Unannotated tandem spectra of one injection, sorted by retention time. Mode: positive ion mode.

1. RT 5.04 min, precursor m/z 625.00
    (84.9599, 544)
    (97.9684, 150)
    (121.0288, 267)
    (149.0238, 1000)
    (201.0466, 394)
    (204.9809, 158)
    (207.0652, 474)
    (229.0492, 166)
    (279.0939, 472)
    (307.1516, 198)
    (314.2122, 510)
    (365.1933, 674)
    (406.2176, 586)
    (406.7177, 217)
    (421.1104, 258)
    (553.3198, 623)
    (554.3239, 145)
    (567.2975, 181)

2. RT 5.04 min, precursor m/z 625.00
    (84.9599, 455)
    (97.9692, 138)
    (121.0288, 262)
    (149.0235, 1000)
    (201.0464, 312)
    (204.9805, 184)
    (207.0655, 478)
    (229.0490, 160)
    (229.0691, 128)
    (279.0938, 366)
    (307.1520, 140)
    (314.2121, 175)
    (365.1933, 490)
    (406.2172, 456)
    (406.7187, 141)
    (421.1111, 298)
    (553.3187, 374)
    (567.2990, 169)

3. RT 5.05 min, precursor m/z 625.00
    (84.9600, 373)
    (97.9688, 119)
    (121.0291, 258)
    (149.0240, 1000)
    (201.0470, 267)
    (204.9812, 179)
    (207.0656, 463)
    (229.0475, 134)
    (265.1075, 99)
    (279.0939, 316)
    (305.1003, 105)
    (307.1531, 116)
    (365.1942, 343)
    (406.2164, 237)
    (421.1107, 270)
    (553.3207, 183)
    (563.3782, 133)
    (567.2982, 110)

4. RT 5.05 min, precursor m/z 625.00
    (84.9601, 283)
    (91.0542, 74)
    (97.9690, 87)
    (121.0289, 253)
    (149.0238, 1000)
    (150.0276, 74)
    (201.0470, 212)
    (204.9806, 180)
    (207.0659, 516)
    (229.0495, 210)
    (265.1077, 91)
    (279.0951, 252)
    (305.1002, 114)
    (307.1520, 90)
    (365.1938, 311)
    (406.2160, 102)
    (421.1115, 255)
    (563.3784, 96)

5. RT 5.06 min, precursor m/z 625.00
    (84.9601, 239)
    (93.9890, 67)
    (97.9692, 73)
    (121.0286, 267)
    (149.0237, 1000)
    (150.0278, 77)
    (201.0472, 165)
    (204.9812, 175)
    (207.0659, 519)
    (229.0490, 208)
    (265.1074, 91)
    (279.0945, 205)
    (305.0994, 97)
    (307.1531, 84)
    (346.1017, 65)
    (365.1942, 241)
    (421.1105, 254)
    (563.3773, 84)

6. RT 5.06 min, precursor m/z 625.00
    (84.9601, 240)
    (97.9686, 72)
    (121.0287, 241)
    (149.0236, 1000)
    (150.0277, 82)
    (201.0466, 164)
    (204.9817, 189)
    (207.0656, 489)
    (229.0489, 198)
    (263.0245, 64)
    (265.1076, 95)
    (279.0938, 176)
    (305.1003, 87)
    (307.1528, 100)
    (346.1012, 69)
    (365.1933, 280)
    (405.2447, 65)
    (421.1103, 265)

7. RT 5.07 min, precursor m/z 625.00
    (84.9603, 288)
    (93.9896, 79)
    (97.9696, 83)
    (121.0288, 243)
    (149.0237, 1000)
    (201.0472, 217)
    (204.9821, 188)
    (207.0657, 517)
    (229.0490, 206)
    (265.1081, 111)
    (279.0936, 260)
    (301.0749, 77)
    (305.1004, 123)
    (307.1523, 131)
    (310.1636, 82)
    (365.1936, 398)
    (366.1995, 83)
    (421.1113, 297)

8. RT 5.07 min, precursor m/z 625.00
    (84.9602, 387)
    (91.0544, 107)
    (97.9691, 130)
    (121.0286, 257)
    (149.0237, 1000)
    (201.0463, 315)
    (204.9822, 157)
    (207.0658, 529)
    (229.0481, 236)
    (265.1076, 101)
    (279.0945, 347)
    (301.0772, 101)
    (307.1526, 162)
    (310.1631, 175)
    (365.1931, 527)
    (366.1964, 101)
    (421.1104, 395)
    (547.8610, 95)

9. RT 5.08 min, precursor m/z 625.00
    (84.9598, 575)
    (91.0545, 148)
    (97.9694, 165)
    (121.0290, 220)
    (149.0237, 1000)
    (201.0470, 407)
    (207.0657, 627)
    (229.0480, 361)
    (279.0941, 477)
    (307.1522, 201)
    (310.1634, 415)
    (365.1937, 726)
    (405.2476, 141)
    (421.1111, 532)
    (547.8605, 218)
    (548.3649, 163)
    (563.3757, 153)
    (567.2988, 134)

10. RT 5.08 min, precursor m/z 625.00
    (84.9600, 760)
    (91.0539, 190)
    (97.9690, 196)
    (149.0236, 1000)
    (201.0470, 516)
    (207.0662, 685)
    (229.0485, 448)
    (279.0939, 571)
    (297.1630, 223)
    (307.1518, 229)
    (310.1635, 666)
    (311.1770, 190)
    (365.1934, 747)
    (405.2466, 174)
    (421.1107, 807)
    (547.8616, 358)
    (548.3629, 214)
    (563.3777, 353)

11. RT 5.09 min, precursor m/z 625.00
    (84.9600, 889)
    (91.0542, 260)
    (97.9692, 270)
    (149.0231, 983)
    (201.0464, 566)
    (207.0662, 770)
    (215.0858, 233)
    (229.0483, 480)
    (279.0940, 648)
    (297.1643, 268)
    (310.1632, 1000)
    (311.1798, 253)
    (365.1938, 636)
    (405.2462, 259)
    (421.1104, 992)
    (547.8625, 520)
    (548.3629, 329)
    (563.3765, 549)

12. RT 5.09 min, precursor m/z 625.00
    (84.9598, 931)
    (97.9695, 235)
    (149.0237, 931)
    (201.0471, 633)
    (207.0655, 613)
    (229.0493, 487)
    (279.0940, 686)
    (297.1646, 259)
    (310.1634, 985)
    (365.1931, 393)
    (405.2454, 266)
    (421.1108, 1000)
    (547.8624, 506)
    (548.3631, 330)
    (563.3781, 747)
    (564.3822, 197)
    (597.3481, 256)
    (611.3259, 187)

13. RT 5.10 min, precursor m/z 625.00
    (84.9599, 853)
    (91.0548, 199)
    (97.9690, 278)
    (149.0237, 993)
    (201.0470, 641)
    (207.0656, 694)
    (229.0490, 482)
    (279.0943, 562)
    (310.1632, 1000)
    (311.1831, 210)
    (365.1926, 311)
    (405.2461, 256)
    (421.1110, 851)
    (547.8634, 611)
    (548.3625, 377)
    (563.3783, 700)
    (564.3825, 208)
    (597.3436, 263)

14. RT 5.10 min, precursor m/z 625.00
    (84.9602, 838)
    (97.9688, 212)
    (149.0232, 1000)
    (201.0470, 548)
    (207.0658, 683)
    (229.0486, 502)
    (279.0943, 681)
    (310.1633, 787)
    (311.1767, 341)
    (314.2132, 560)
    (354.1885, 232)
    (365.1933, 267)
    (405.2455, 247)
    (421.1111, 736)
    (547.8627, 549)
    (548.3634, 335)
    (563.3776, 556)
    (597.3466, 327)

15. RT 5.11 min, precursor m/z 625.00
    (84.9602, 554)
    (121.0290, 206)
    (149.0237, 957)
    (201.0470, 376)
    (207.0662, 597)
    (229.0481, 422)
    (279.0938, 379)
    (310.1635, 531)
    (314.2121, 1000)
    (315.2160, 198)
    (354.1883, 191)
    (365.1926, 200)
    (405.2463, 184)
    (421.1106, 552)
    (547.8611, 355)
    (548.3635, 245)
    (563.3781, 352)
    (597.3469, 291)

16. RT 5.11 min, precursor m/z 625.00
    (84.9600, 318)
    (121.0291, 140)
    (149.0241, 644)
    (201.0470, 219)
    (207.0661, 375)
    (229.0484, 276)
    (279.0940, 228)
    (310.1640, 197)
    (311.1807, 129)
    (314.2121, 1000)
    (315.2146, 213)
    (354.1898, 137)
    (405.2471, 108)
    (421.1111, 311)
    (547.8613, 198)
    (548.3624, 117)
    (563.3784, 198)
    (597.3475, 248)

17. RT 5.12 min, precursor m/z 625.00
    (84.9600, 254)
    (121.0283, 119)
    (149.0238, 572)
    (201.0464, 170)
    (204.9816, 99)
    (207.0654, 305)
    (229.0481, 202)
    (279.0934, 179)
    (310.1638, 88)
    (314.2119, 1000)
    (315.2150, 192)
    (354.1882, 116)
    (405.2472, 91)
    (421.1106, 218)
    (547.8603, 134)
    (548.3631, 94)
    (563.3775, 180)
    (597.3464, 220)

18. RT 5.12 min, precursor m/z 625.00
    (84.9602, 256)
    (121.0290, 135)
    (149.0239, 622)
    (201.0475, 197)
    (204.9814, 120)
    (207.0656, 297)
    (229.0486, 179)
    (279.0943, 204)
    (314.2122, 1000)
    (315.2148, 185)
    (354.1888, 120)
    (405.2453, 86)
    (421.1106, 201)
    (547.8630, 138)
    (548.3655, 92)
    (563.3777, 207)
    (597.3468, 337)
    (598.3519, 90)

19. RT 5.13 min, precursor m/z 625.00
    (84.9601, 344)
    (121.0287, 254)
    (149.0236, 987)
    (201.0475, 289)
    (204.9811, 214)
    (207.0654, 396)
    (229.0492, 243)
    (279.0939, 282)
    (305.1000, 168)
    (314.2122, 1000)
    (315.2154, 198)
    (354.1905, 185)
    (421.1109, 230)
    (428.2311, 150)
    (547.8619, 183)
    (563.3786, 307)
    (597.3473, 570)
    (598.3494, 153)

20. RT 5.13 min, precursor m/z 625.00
    (84.9604, 301)
    (121.0288, 281)
    (149.0239, 1000)
    (201.0471, 270)
    (204.9811, 245)
    (207.0655, 386)
    (229.0491, 184)
    (265.1078, 103)
    (279.0943, 251)
    (305.1015, 182)
    (314.2121, 501)
    (354.1898, 177)
    (421.1114, 213)
    (428.2304, 176)
    (547.8627, 146)
    (563.3793, 267)
    (597.3463, 503)
    (598.3505, 121)

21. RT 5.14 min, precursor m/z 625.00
    (84.9600, 282)
    (121.0291, 264)
    (149.0238, 1000)
    (201.0471, 211)
    (204.9816, 244)
    (207.0652, 359)
    (229.0476, 144)
    (265.1073, 109)
    (279.0935, 200)
    (305.1000, 139)
    (314.2117, 219)
    (354.1893, 146)
    (365.1945, 116)
    (421.1114, 177)
    (428.2300, 194)
    (547.8643, 122)
    (563.3782, 226)
    (597.3473, 355)

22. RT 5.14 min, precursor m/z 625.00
    (84.9599, 316)
    (121.0286, 260)
    (149.0236, 1000)
    (201.0476, 244)
    (204.9811, 237)
    (207.0653, 370)
    (229.0494, 154)
    (279.0939, 252)
    (305.1003, 183)
    (354.1890, 192)
    (365.1927, 122)
    (421.1115, 196)
    (428.2300, 291)
    (428.7313, 131)
    (547.8615, 124)
    (563.3785, 210)
    (597.3470, 241)
    (611.3240, 108)

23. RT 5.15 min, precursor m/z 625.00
    (84.9603, 409)
    (121.0286, 247)
    (149.0236, 1000)
    (201.0470, 318)
    (204.9814, 225)
    (207.0661, 381)
    (265.1073, 131)
    (279.0941, 323)
    (305.1007, 208)
    (354.1886, 232)
    (365.1931, 172)
    (421.1112, 242)
    (428.2306, 435)
    (428.7313, 164)
    (450.2940, 205)
    (547.8627, 158)
    (563.3784, 263)
    (597.3462, 262)

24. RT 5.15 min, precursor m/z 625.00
    (84.9602, 571)
    (121.0285, 253)
    (149.0235, 1000)
    (201.0475, 396)
    (204.9816, 192)
    (207.0655, 358)
    (279.0935, 430)
    (305.0996, 193)
    (311.1837, 179)
    (354.1892, 283)
    (365.1942, 251)
    (421.1113, 262)
    (428.2295, 576)
    (428.7320, 219)
    (450.2942, 317)
    (547.8624, 230)
    (563.3784, 324)
    (597.3461, 367)

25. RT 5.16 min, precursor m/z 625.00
    (84.9597, 785)
    (149.0236, 1000)
    (201.0471, 560)
    (207.0659, 437)
    (229.0681, 341)
    (279.0941, 658)
    (311.1831, 265)
    (312.1945, 299)
    (349.1272, 281)
    (354.1897, 349)
    (365.1945, 395)
    (405.2455, 275)
    (421.1112, 324)
    (428.2301, 533)
    (450.2942, 485)
    (547.8612, 352)
    (563.3774, 359)
    (597.3463, 648)

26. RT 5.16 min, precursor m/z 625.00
    (84.9600, 1000)
    (97.9693, 276)
    (149.0239, 789)
    (201.0471, 661)
    (207.0657, 310)
    (229.0684, 374)
    (279.0945, 694)
    (312.1956, 448)
    (349.1266, 441)
    (354.1891, 426)
    (365.1938, 594)
    (421.1110, 301)
    (428.2319, 464)
    (450.2937, 462)
    (547.8635, 371)
    (563.3787, 463)
    (597.3470, 888)
    (611.3261, 296)

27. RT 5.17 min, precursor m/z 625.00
    (84.9602, 986)
    (97.9688, 266)
    (149.0234, 646)
    (201.0468, 642)
    (207.0667, 274)
    (229.0696, 351)
    (279.0942, 819)
    (312.1970, 662)
    (349.1266, 490)
    (354.1900, 288)
    (365.1948, 621)
    (405.2476, 264)
    (450.2936, 245)
    (547.8630, 297)
    (563.3781, 345)
    (597.3464, 1000)
    (598.3513, 232)
    (611.3245, 292)

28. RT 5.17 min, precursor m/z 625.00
    (84.9598, 791)
    (97.9689, 233)
    (140.0695, 195)
    (149.0234, 479)
    (201.0466, 536)
    (207.0663, 201)
    (229.0683, 257)
    (279.0941, 616)
    (312.1965, 695)
    (349.1266, 538)
    (354.1891, 245)
    (365.1945, 421)
    (405.2469, 179)
    (547.8615, 246)
    (563.3792, 250)
    (597.3457, 1000)
    (598.3497, 229)
    (611.3247, 243)

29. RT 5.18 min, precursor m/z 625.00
    (84.9602, 861)
    (97.9691, 240)
    (149.0239, 460)
    (201.0469, 524)
    (207.0665, 183)
    (229.0697, 276)
    (279.0938, 570)
    (285.0769, 164)
    (312.1959, 779)
    (313.1996, 166)
    (349.1271, 603)
    (354.1897, 171)
    (365.1944, 318)
    (463.3283, 187)
    (547.8619, 179)
    (597.3473, 1000)
    (598.3503, 238)
    (611.3262, 229)

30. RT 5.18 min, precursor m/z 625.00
    (84.9603, 930)
    (97.9690, 254)
    (140.0693, 209)
    (149.0238, 566)
    (201.0472, 564)
    (207.0670, 224)
    (229.0694, 292)
    (279.0946, 666)
    (305.1010, 239)
    (312.1962, 810)
    (349.1275, 778)
    (365.1932, 266)
    (405.2463, 229)
    (463.3271, 231)
    (597.3465, 1000)
    (598.3494, 271)
    (604.4039, 195)
    (611.3254, 242)

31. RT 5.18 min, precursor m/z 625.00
    (84.9600, 1000)
    (91.0546, 203)
    (97.9688, 268)
    (140.0690, 189)
    (149.0243, 613)
    (201.0471, 613)
    (229.0703, 314)
    (279.0941, 649)
    (305.0992, 268)
    (312.1963, 786)
    (349.1265, 913)
    (354.1906, 247)
    (365.1923, 223)
    (463.3247, 259)
    (597.3470, 861)
    (598.3495, 196)
    (604.4029, 243)
    (611.3255, 347)

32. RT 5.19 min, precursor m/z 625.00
    (84.9601, 1000)
    (97.9692, 286)
    (149.0236, 646)
    (201.0476, 686)
    (207.0659, 278)
    (229.0698, 320)
    (265.1075, 242)
    (279.0941, 693)
    (301.0765, 224)
    (305.1002, 357)
    (312.1959, 660)
    (349.1263, 990)
    (354.1898, 294)
    (367.2094, 245)
    (463.3266, 227)
    (597.3461, 548)
    (604.4031, 261)
    (611.3259, 285)

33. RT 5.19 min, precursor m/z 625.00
    (84.9602, 1000)
    (97.9695, 306)
    (114.0926, 220)
    (149.0242, 784)
    (201.0469, 676)
    (204.9815, 229)
    (207.0662, 278)
    (229.0685, 281)
    (279.0938, 672)
    (305.1013, 357)
    (312.1964, 444)
    (349.1264, 948)
    (354.1895, 288)
    (367.2092, 219)
    (597.3477, 313)
    (604.4042, 324)
    (604.9056, 234)
    (611.3265, 298)

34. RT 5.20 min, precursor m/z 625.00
    (84.9599, 1000)
    (97.9692, 286)
    (149.0240, 713)
    (201.0469, 646)
    (204.9820, 256)
    (207.0662, 346)
    (226.1601, 237)
    (229.0687, 312)
    (265.1081, 259)
    (277.1458, 240)
    (279.0945, 734)
    (305.1004, 387)
    (310.1627, 251)
    (312.1963, 249)
    (349.1272, 957)
    (354.1894, 284)
    (604.4050, 444)
    (604.9052, 250)

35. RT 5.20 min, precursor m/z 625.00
    (84.9600, 1000)
    (97.9691, 279)
    (114.0910, 210)
    (149.0241, 614)
    (201.0468, 556)
    (204.9822, 227)
    (207.0656, 322)
    (226.1596, 257)
    (229.0695, 235)
    (265.1082, 301)
    (277.1417, 234)
    (279.0949, 742)
    (305.1005, 380)
    (349.1268, 818)
    (354.1897, 263)
    (604.4047, 438)
    (604.9076, 319)
    (611.3254, 181)

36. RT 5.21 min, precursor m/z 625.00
    (84.9600, 1000)
    (97.9695, 277)
    (114.0916, 198)
    (140.0699, 208)
    (149.0240, 588)
    (201.0475, 693)
    (204.9814, 190)
    (207.0660, 340)
    (226.1596, 264)
    (229.0696, 240)
    (265.1083, 283)
    (279.0949, 781)
    (305.1005, 274)
    (349.1266, 698)
    (354.1904, 201)
    (563.3784, 233)
    (604.4039, 496)
    (604.9047, 323)

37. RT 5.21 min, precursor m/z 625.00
    (84.9599, 1000)
    (97.9692, 276)
    (149.0239, 481)
    (201.0468, 629)
    (204.9825, 199)
    (207.0667, 274)
    (226.1601, 269)
    (229.0699, 213)
    (265.1070, 238)
    (279.0938, 773)
    (301.0752, 210)
    (305.1000, 310)
    (331.2079, 223)
    (349.1268, 765)
    (365.1944, 196)
    (563.3795, 359)
    (604.4041, 541)
    (604.9038, 360)

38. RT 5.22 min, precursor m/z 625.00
    (84.9601, 1000)
    (97.9702, 258)
    (114.0921, 244)
    (149.0242, 561)
    (201.0468, 685)
    (207.0640, 237)
    (226.1592, 213)
    (265.1082, 253)
    (279.0947, 783)
    (301.0765, 202)
    (305.1012, 310)
    (331.2093, 225)
    (349.1265, 623)
    (450.2424, 267)
    (563.3777, 392)
    (604.4050, 620)
    (604.9065, 383)
    (605.4086, 198)

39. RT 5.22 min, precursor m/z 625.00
    (84.9599, 1000)
    (97.9691, 304)
    (114.0924, 257)
    (149.0238, 640)
    (201.0471, 721)
    (207.0660, 290)
    (226.1594, 278)
    (265.1078, 227)
    (279.0945, 708)
    (301.0753, 198)
    (305.1003, 307)
    (307.1530, 212)
    (331.2087, 318)
    (349.1273, 570)
    (450.2441, 410)
    (563.3784, 448)
    (604.4042, 736)
    (604.9059, 498)

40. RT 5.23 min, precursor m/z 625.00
    (84.9603, 1000)
    (91.0545, 220)
    (97.9694, 325)
    (149.0240, 647)
    (201.0469, 685)
    (207.0652, 227)
    (265.1084, 213)
    (279.0947, 723)
    (305.1014, 292)
    (331.2098, 348)
    (349.1262, 345)
    (404.2058, 315)
    (450.2446, 522)
    (450.7452, 235)
    (563.3772, 464)
    (604.4027, 850)
    (604.9052, 546)
    (605.4056, 216)

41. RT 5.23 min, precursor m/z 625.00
    (84.9603, 1000)
    (97.9695, 263)
    (149.0242, 615)
    (201.0475, 708)
    (207.0664, 245)
    (226.1585, 196)
    (265.1071, 216)
    (279.0937, 708)
    (301.0762, 268)
    (331.2097, 339)
    (344.1834, 252)
    (404.2053, 426)
    (450.2434, 534)
    (450.7450, 227)
    (563.3796, 392)
    (604.4029, 788)
    (604.9065, 496)
    (611.3248, 219)

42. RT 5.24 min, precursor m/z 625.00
    (84.9598, 1000)
    (97.9686, 284)
    (149.0237, 620)
    (201.0471, 744)
    (207.0663, 318)
    (279.0940, 772)
    (301.0770, 242)
    (331.2109, 420)
    (344.1848, 350)
    (349.1980, 236)
    (404.2049, 701)
    (405.2013, 240)
    (450.2435, 949)
    (450.7450, 324)
    (563.3783, 458)
    (604.4048, 822)
    (604.9061, 602)
    (611.3242, 241)

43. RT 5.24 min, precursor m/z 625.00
    (84.9602, 857)
    (97.9694, 257)
    (114.0924, 176)
    (130.0307, 161)
    (149.0240, 460)
    (201.0466, 520)
    (207.0657, 199)
    (279.0940, 612)
    (331.2095, 313)
    (344.1836, 327)
    (404.2054, 603)
    (405.2018, 198)
    (450.2449, 1000)
    (450.7443, 369)
    (563.3773, 397)
    (604.4030, 647)
    (604.9067, 506)
    (605.4076, 170)

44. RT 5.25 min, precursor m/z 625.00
    (84.9599, 768)
    (97.9692, 178)
    (148.0405, 190)
    (149.0239, 442)
    (201.0478, 500)
    (207.0659, 218)
    (265.1070, 165)
    (279.0936, 508)
    (307.1531, 165)
    (331.2096, 293)
    (344.1838, 328)
    (404.2052, 628)
    (450.2438, 1000)
    (450.7453, 406)
    (563.3780, 405)
    (604.4047, 616)
    (604.9064, 411)
    (605.4081, 163)

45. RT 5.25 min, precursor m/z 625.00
    (84.9602, 945)
    (97.9693, 272)
    (130.0307, 244)
    (148.0402, 269)
    (149.0235, 578)
    (201.0463, 614)
    (207.0657, 262)
    (265.1078, 196)
    (279.0941, 645)
    (331.2094, 492)
    (344.1846, 462)
    (404.2055, 905)
    (405.2073, 234)
    (450.2443, 1000)
    (450.7448, 450)
    (563.3789, 385)
    (604.4050, 794)
    (604.9057, 493)

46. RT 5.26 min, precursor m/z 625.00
    (84.9599, 851)
    (97.9687, 240)
    (130.0302, 244)
    (148.0392, 248)
    (149.0239, 621)
    (201.0469, 538)
    (207.0662, 275)
    (279.0942, 666)
    (296.2021, 253)
    (331.2095, 675)
    (344.1834, 521)
    (404.2043, 1000)
    (405.2063, 317)
    (450.2438, 638)
    (450.7450, 285)
    (563.3771, 241)
    (604.4043, 668)
    (604.9045, 506)

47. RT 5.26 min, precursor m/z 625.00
    (84.9604, 756)
    (97.9692, 199)
    (148.0401, 196)
    (149.0235, 501)
    (201.0468, 560)
    (207.0658, 234)
    (279.0938, 526)
    (296.2015, 431)
    (308.2231, 205)
    (331.2098, 624)
    (344.1832, 532)
    (404.2043, 1000)
    (405.2062, 251)
    (409.2864, 195)
    (450.2436, 341)
    (503.1603, 226)
    (604.4036, 491)
    (604.9050, 396)

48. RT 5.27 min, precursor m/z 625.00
    (84.9602, 740)
    (97.9694, 196)
    (149.0238, 455)
    (201.0468, 448)
    (207.0663, 298)
    (265.1080, 181)
    (279.0944, 466)
    (296.2018, 747)
    (308.2220, 243)
    (331.2094, 699)
    (344.1842, 578)
    (345.1876, 182)
    (404.2051, 1000)
    (405.2057, 257)
    (409.2853, 245)
    (503.1604, 183)
    (604.4037, 459)
    (604.9056, 339)

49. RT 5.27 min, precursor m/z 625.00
    (84.9601, 729)
    (97.9692, 197)
    (149.0236, 401)
    (182.1436, 216)
    (201.0470, 416)
    (207.0659, 261)
    (279.0943, 488)
    (290.2122, 227)
    (296.2014, 1000)
    (297.2047, 195)
    (308.2225, 344)
    (331.2091, 806)
    (344.1839, 496)
    (404.2049, 842)
    (405.2063, 247)
    (409.2850, 422)
    (604.4046, 436)
    (604.9046, 336)

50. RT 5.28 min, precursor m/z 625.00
    (84.9600, 741)
    (97.9696, 233)
    (149.0233, 417)
    (182.1438, 328)
    (201.0471, 542)
    (207.0649, 314)
    (229.0484, 222)
    (279.0939, 538)
    (290.2117, 324)
    (296.2011, 1000)
    (308.2226, 538)
    (331.2094, 951)
    (344.1835, 367)
    (404.2043, 647)
    (409.2858, 651)
    (479.1527, 244)
    (604.4031, 447)
    (604.9052, 304)

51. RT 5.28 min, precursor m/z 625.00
    (84.9602, 856)
    (97.9694, 204)
    (149.0234, 395)
    (182.1447, 333)
    (201.0472, 553)
    (207.0664, 332)
    (279.0939, 603)
    (290.2122, 318)
    (296.2019, 873)
    (308.2224, 577)
    (331.2094, 1000)
    (344.1836, 206)
    (404.2052, 441)
    (409.2855, 650)
    (421.1114, 222)
    (479.1518, 221)
    (604.4051, 396)
    (604.9064, 229)

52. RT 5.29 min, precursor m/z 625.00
    (84.9601, 739)
    (97.9691, 205)
    (149.0238, 329)
    (182.1438, 267)
    (201.0467, 479)
    (207.0657, 287)
    (229.0493, 189)
    (279.0938, 512)
    (290.2120, 264)
    (296.2010, 465)
    (308.2229, 396)
    (331.2092, 1000)
    (404.2060, 221)
    (409.2849, 473)
    (412.2855, 218)
    (479.1553, 211)
    (604.4031, 265)
    (604.9056, 198)

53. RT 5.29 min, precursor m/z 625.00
    (84.9601, 629)
    (97.9696, 186)
    (149.0236, 263)
    (201.0471, 387)
    (207.0658, 226)
    (279.0946, 416)
    (290.2127, 144)
    (296.2021, 215)
    (308.2231, 235)
    (331.2091, 1000)
    (332.2132, 140)
    (349.1983, 141)
    (367.2092, 144)
    (409.2856, 262)
    (412.2836, 184)
    (421.1115, 144)
    (479.1537, 157)
    (604.4001, 145)

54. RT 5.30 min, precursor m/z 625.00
    (84.9601, 587)
    (97.9691, 142)
    (149.0241, 229)
    (201.0471, 366)
    (207.0665, 217)
    (229.0495, 131)
    (263.1259, 114)
    (279.0948, 458)
    (308.2228, 115)
    (331.2096, 1000)
    (332.2130, 135)
    (409.2856, 153)
    (412.2855, 133)
    (418.3051, 144)
    (421.1111, 131)
    (449.2716, 116)
    (479.1523, 152)
    (604.4026, 150)

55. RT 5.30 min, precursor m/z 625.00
    (84.9603, 565)
    (97.9694, 139)
    (140.0693, 101)
    (149.0239, 194)
    (201.0472, 370)
    (207.0663, 205)
    (229.0481, 121)
    (263.1286, 140)
    (279.0939, 384)
    (301.0762, 106)
    (331.2099, 1000)
    (332.2136, 140)
    (349.1976, 111)
    (418.3055, 180)
    (421.1118, 113)
    (449.2741, 118)
    (479.1533, 140)
    (563.3776, 125)

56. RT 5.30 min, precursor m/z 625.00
    (84.9600, 514)
    (97.9692, 138)
    (149.0244, 180)
    (201.0469, 334)
    (207.0660, 188)
    (238.1609, 109)
    (263.1274, 126)
    (265.1075, 112)
    (279.0943, 358)
    (301.0765, 106)
    (331.2095, 1000)
    (332.2123, 137)
    (349.1976, 107)
    (363.1415, 119)
    (418.3040, 261)
    (449.2729, 112)
    (479.1535, 171)
    (563.3781, 163)

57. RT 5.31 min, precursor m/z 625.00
    (84.9601, 562)
    (91.0545, 122)
    (97.9688, 164)
    (114.0915, 105)
    (149.0232, 197)
    (201.0468, 347)
    (207.0662, 213)
    (238.1600, 108)
    (263.1253, 128)
    (279.0945, 374)
    (331.2094, 1000)
    (332.2142, 174)
    (340.2285, 136)
    (349.1972, 109)
    (363.1421, 165)
    (418.3044, 362)
    (479.1528, 190)
    (563.3775, 225)

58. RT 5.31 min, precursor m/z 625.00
    (84.9601, 576)
    (91.0544, 115)
    (97.9682, 148)
    (149.0240, 179)
    (201.0472, 351)
    (207.0666, 158)
    (238.1610, 117)
    (263.1270, 159)
    (265.1073, 135)
    (279.0942, 380)
    (331.2091, 1000)
    (332.2139, 130)
    (340.2285, 128)
    (363.1417, 190)
    (418.3049, 385)
    (472.2566, 134)
    (479.1536, 244)
    (563.3784, 254)

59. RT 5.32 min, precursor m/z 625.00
    (84.9602, 609)
    (91.0545, 135)
    (97.9690, 171)
    (149.0236, 175)
    (201.0476, 449)
    (207.0658, 146)
    (263.1274, 154)
    (265.1074, 141)
    (279.0939, 501)
    (331.2093, 1000)
    (332.2130, 152)
    (340.2275, 141)
    (363.1413, 178)
    (367.2098, 160)
    (418.3036, 356)
    (472.2549, 250)
    (479.1530, 288)
    (563.3784, 265)

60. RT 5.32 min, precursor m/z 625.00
    (84.9598, 623)
    (97.9691, 174)
    (114.0922, 149)
    (149.0244, 156)
    (201.0473, 423)
    (207.0676, 147)
    (263.1260, 153)
    (265.1086, 134)
    (279.0940, 426)
    (301.0759, 120)
    (331.2092, 1000)
    (332.2114, 140)
    (363.1403, 128)
    (367.2090, 138)
    (418.3050, 323)
    (472.2555, 300)
    (479.1546, 241)
    (563.3776, 357)

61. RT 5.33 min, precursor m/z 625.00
    (84.9601, 590)
    (91.0540, 127)
    (97.9690, 171)
    (114.0922, 135)
    (149.0239, 129)
    (201.0470, 328)
    (207.0663, 142)
    (226.1594, 156)
    (279.0937, 369)
    (331.2094, 1000)
    (332.2142, 149)
    (367.2094, 130)
    (418.3033, 166)
    (472.2568, 392)
    (472.7578, 159)
    (479.1517, 190)
    (548.3561, 138)
    (563.3780, 379)

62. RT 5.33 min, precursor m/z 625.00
    (84.9603, 646)
    (91.0544, 115)
    (97.9687, 167)
    (114.0919, 126)
    (149.0236, 114)
    (201.0470, 412)
    (226.1589, 162)
    (263.1272, 141)
    (279.0947, 481)
    (301.0769, 121)
    (331.2094, 1000)
    (332.2144, 151)
    (367.2083, 121)
    (472.2556, 579)
    (472.7576, 226)
    (479.1543, 158)
    (548.3524, 135)
    (563.3786, 350)

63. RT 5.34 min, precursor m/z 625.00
    (84.9598, 727)
    (91.0550, 139)
    (97.9687, 159)
    (114.0919, 166)
    (140.0691, 132)
    (201.0476, 470)
    (226.1591, 183)
    (263.1277, 180)
    (279.0938, 505)
    (301.0774, 147)
    (331.2098, 1000)
    (332.2130, 156)
    (367.2101, 146)
    (472.2565, 883)
    (472.7576, 350)
    (479.1545, 146)
    (548.3530, 170)
    (563.3778, 307)

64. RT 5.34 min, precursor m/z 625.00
    (84.9599, 755)
    (91.0546, 138)
    (97.9695, 208)
    (114.0919, 183)
    (201.0465, 481)
    (226.1581, 154)
    (263.1265, 167)
    (279.0944, 508)
    (331.2089, 894)
    (332.2137, 138)
    (349.1966, 135)
    (469.2414, 136)
    (472.2561, 1000)
    (472.7580, 375)
    (473.2583, 147)
    (479.1537, 146)
    (548.3548, 187)
    (563.3796, 278)

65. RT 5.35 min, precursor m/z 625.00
    (84.9601, 844)
    (91.0547, 160)
    (97.9700, 203)
    (114.0912, 160)
    (149.0238, 134)
    (201.0475, 540)
    (263.1270, 227)
    (279.0945, 595)
    (301.0770, 180)
    (331.2096, 733)
    (349.2002, 146)
    (469.2443, 141)
    (472.2573, 1000)
    (472.7582, 438)
    (473.2603, 157)
    (479.1539, 187)
    (548.3540, 190)
    (563.3801, 207)

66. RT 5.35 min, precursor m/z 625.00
    (84.9600, 1000)
    (91.0549, 215)
    (97.9693, 267)
    (114.0922, 194)
    (140.0686, 157)
    (201.0467, 582)
    (207.0660, 178)
    (238.1596, 151)
    (263.1261, 228)
    (279.0940, 701)
    (296.2003, 226)
    (301.0766, 170)
    (331.2093, 684)
    (472.2571, 850)
    (472.7585, 353)
    (479.1526, 210)
    (548.3527, 215)
    (563.3779, 200)

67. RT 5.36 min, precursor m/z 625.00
    (84.9600, 1000)
    (91.0545, 198)
    (97.9688, 265)
    (149.0226, 173)
    (201.0468, 651)
    (207.0683, 190)
    (263.1252, 232)
    (279.0942, 678)
    (296.2010, 241)
    (301.0757, 181)
    (321.1687, 179)
    (331.2085, 609)
    (349.1979, 216)
    (472.2566, 448)
    (472.7606, 197)
    (479.1536, 233)
    (548.3535, 269)
    (563.3793, 211)

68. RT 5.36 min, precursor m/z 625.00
    (84.9601, 1000)
    (91.0539, 182)
    (97.9697, 288)
    (98.9624, 158)
    (114.0925, 165)
    (149.0238, 177)
    (201.0472, 680)
    (207.0653, 212)
    (238.1600, 188)
    (279.0941, 673)
    (296.2014, 211)
    (301.0756, 164)
    (331.2093, 466)
    (349.1974, 171)
    (472.2552, 210)
    (479.1540, 198)
    (548.3551, 229)
    (563.3784, 234)

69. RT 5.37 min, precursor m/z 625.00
    (84.9603, 1000)
    (91.0542, 215)
    (97.9691, 274)
    (117.0583, 170)
    (140.0698, 182)
    (201.0472, 605)
    (238.1586, 205)
    (279.0945, 648)
    (296.2020, 168)
    (301.0761, 171)
    (331.2095, 415)
    (349.2002, 201)
    (354.2063, 235)
    (387.2047, 166)
    (479.1551, 174)
    (548.3531, 191)
    (563.3792, 289)
    (576.4095, 172)

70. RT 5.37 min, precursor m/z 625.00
    (84.9600, 1000)
    (91.0545, 203)
    (97.9687, 303)
    (114.0916, 182)
    (117.0565, 174)
    (149.0232, 169)
    (201.0472, 618)
    (226.1588, 209)
    (238.1581, 187)
    (279.0934, 697)
    (301.0763, 203)
    (321.1692, 186)
    (331.2087, 352)
    (349.1996, 220)
    (354.2037, 233)
    (479.1552, 178)
    (548.3534, 196)
    (563.3780, 272)

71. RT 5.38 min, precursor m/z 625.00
    (84.9601, 1000)
    (91.0538, 175)
    (97.9696, 259)
    (114.0923, 160)
    (117.0577, 257)
    (160.0636, 161)
    (201.0473, 610)
    (226.1593, 251)
    (238.1596, 167)
    (257.1645, 224)
    (279.0948, 624)
    (301.0767, 176)
    (321.1697, 184)
    (331.2103, 198)
    (349.1962, 212)
    (387.2010, 198)
    (563.3771, 212)
    (576.4097, 165)

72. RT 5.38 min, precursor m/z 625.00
    (84.9599, 1000)
    (91.0546, 229)
    (97.9689, 236)
    (116.0506, 180)
    (117.0571, 322)
    (160.0637, 252)
    (175.0866, 208)
    (201.0472, 633)
    (226.1595, 281)
    (238.1597, 211)
    (257.1651, 406)
    (279.0941, 694)
    (301.0759, 169)
    (321.1688, 193)
    (349.1956, 216)
    (365.1932, 149)
    (387.1971, 229)
    (576.4089, 181)

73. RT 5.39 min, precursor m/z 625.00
    (84.9600, 1000)
    (91.0550, 233)
    (97.9697, 219)
    (114.0916, 170)
    (116.0495, 184)
    (117.0576, 336)
    (140.0685, 165)
    (160.0639, 355)
    (175.0857, 240)
    (201.0469, 596)
    (226.1597, 261)
    (257.1657, 557)
    (279.0944, 635)
    (301.0765, 191)
    (321.1690, 194)
    (349.1975, 195)
    (387.2007, 227)
    (576.4104, 173)

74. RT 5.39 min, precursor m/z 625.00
    (84.9602, 1000)
    (91.0550, 249)
    (97.9702, 302)
    (104.0498, 199)
    (114.0926, 181)
    (116.0499, 214)
    (117.0582, 436)
    (160.0644, 485)
    (175.0871, 391)
    (201.0471, 667)
    (226.1598, 249)
    (257.1658, 670)
    (265.1077, 170)
    (279.0940, 684)
    (301.0763, 220)
    (349.1992, 250)
    (387.2032, 225)
    (576.4092, 187)

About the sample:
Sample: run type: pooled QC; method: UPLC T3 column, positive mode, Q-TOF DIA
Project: CoverCrop RootExudates LCMS/MS DIA
Accession: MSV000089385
